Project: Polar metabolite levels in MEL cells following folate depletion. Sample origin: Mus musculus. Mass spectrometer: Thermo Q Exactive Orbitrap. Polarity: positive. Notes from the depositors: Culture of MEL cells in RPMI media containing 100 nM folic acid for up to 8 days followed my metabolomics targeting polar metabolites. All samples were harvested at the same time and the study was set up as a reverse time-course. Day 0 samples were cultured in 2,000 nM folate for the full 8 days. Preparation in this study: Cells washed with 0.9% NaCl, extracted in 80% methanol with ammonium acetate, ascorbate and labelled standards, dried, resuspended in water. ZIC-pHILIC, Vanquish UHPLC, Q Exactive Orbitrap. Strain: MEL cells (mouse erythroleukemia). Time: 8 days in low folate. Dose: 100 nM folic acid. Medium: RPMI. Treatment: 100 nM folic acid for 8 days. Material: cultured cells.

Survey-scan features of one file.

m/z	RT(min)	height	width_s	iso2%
548.365	2.01	1.7e5	7	-
287.125	2.01	1.7e5	7	-
186.149	2.01	1.6e5	6	-
328.321	2.01	1.5e5	13	-
842.660	2.01	1.5e5	6	-
366.248	2.01	1.4e5	4	-
680.511	2.01	1.4e5	9	-
96.081	2.01	1.4e5	6	-
312.201	2.01	1.3e5	9	-
408.251	2.01	1.2e5	4	-
332.170	2.01	1.2e5	9	-
461.315	2.01	1.2e5	3	-
277.199	2.01	1.2e5	9	-
336.180	2.01	1.2e5	7	-
261.253	2.03	7.4e5	7	-
242.175	2.03	5.1e5	13	-
516.301	2.03	5.1e5	7	-
237.169	2.03	3.8e5	7	-
301.284	2.03	3.6e5	12	-
240.144	2.03	3.1e5	7	-
270.191	2.03	3.0e5	7	-
504.338	2.03	3.0e5	10	-
274.201	2.03	2.9e5	7	-
352.196	2.03	2.6e5	6	-
495.379	2.03	2.5e5	12	-
217.191	2.03	2.4e5	9	-
253.164	2.03	2.0e5	12	-
298.274	2.03	1.9e5	19	-
298.222	2.03	1.9e5	6	-
168.138	2.03	1.9e5	12	-
474.291	2.03	1.8e5	14	-
402.233	2.03	1.7e5	6	-
142.159	2.03	1.6e5	7	-
268.154	2.03	1.6e5	4	-
314.196	2.03	1.6e5	7	-
258.206	2.03	1.5e5	7	-
394.222	2.03	1.5e5	6	-
358.222	2.03	1.4e5	4	-
274.274	2.03	1.2e5	10	-
422.253	2.03	1.1e5	4	-
280.175	2.04	3.2e5	16	-
460.311	2.04	3.0e5	7	-
371.326	2.04	2.2e5	14	-
259.238	2.04	1.4e5	181	-
285.180	2.06	8.0e5	13	-
181.170	2.06	6.9e5	12	-
308.170	2.06	5.3e5	7	-
240.123	2.06	4.9e5	12	-
450.321	2.06	4.7e5	12	-
472.275	2.06	2.8e5	14	-
344.298	2.06	2.6e5	10	-
198.185	2.06	2.5e5	7	-
268.175	2.06	2.4e5	6	-
390.284	2.06	1.9e5	12	-
183.102	2.06	1.6e5	6	-
294.191	2.06	1.6e5	13	-
263.112	2.06	1.6e5	6	-
467.348	2.06	1.2e5	10	-
378.190	2.06	9.9e4	9	-
338.217	2.06	8.7e4	7	-
347.253	2.06	9.4e4	6	-
146.117	2.08	5.6e5	7	-
432.310	2.08	3.5e5	12	-
371.227	2.08	3.2e5	9	-
280.139	2.08	2.2e5	7	-
272.258	2.08	2.1e5	17	-
414.300	2.08	1.9e5	11	-
350.209	2.08	1.5e5	4	-
282.191	2.08	1.4e5	13	-
508.238	2.08	1.4e5	9	-
358.207	2.08	1.3e5	3	-
275.149	2.08	1.3e5	7	-
694.564	2.08	1.2e5	7	-
380.264	2.08	1.0e5	7	-
447.345	2.08	8.6e4	3	-
334.164	2.08	8.3e4	4	-
536.270	2.09	4.9e5	7	-
193.143	2.11	7.8e5	9	-
273.253	2.11	7.5e5	228	-
180.102	2.11	6.2e5	10	-
238.201	2.11	5.9e5	7	-
416.285	2.11	3.5e5	9	-
227.125	2.11	2.3e5	6	-
254.159	2.11	2.0e5	10	-
282.279	2.11	1.8e5	17	-
512.334	2.11	1.7e5	13	-
208.169	2.11	1.7e5	6	-
256.154	2.11	1.6e5	12	-
317.279	2.11	1.5e5	13	-
352.233	2.11	1.3e5	9	-
266.172	2.11	1.3e5	6	-
440.277	2.11	1.3e5	9	-
290.159	2.11	9.6e4	4	-
456.280	2.11	9.0e4	4	-
305.152	2.11	8.8e4	4	-
470.383	2.11	8.4e4	4	-
223.154	2.13	3.0e5	6	-
292.211	2.13	3.0e5	7	-
210.170	2.13	2.1e5	7	-
190.090	2.13	2.0e5	6	-
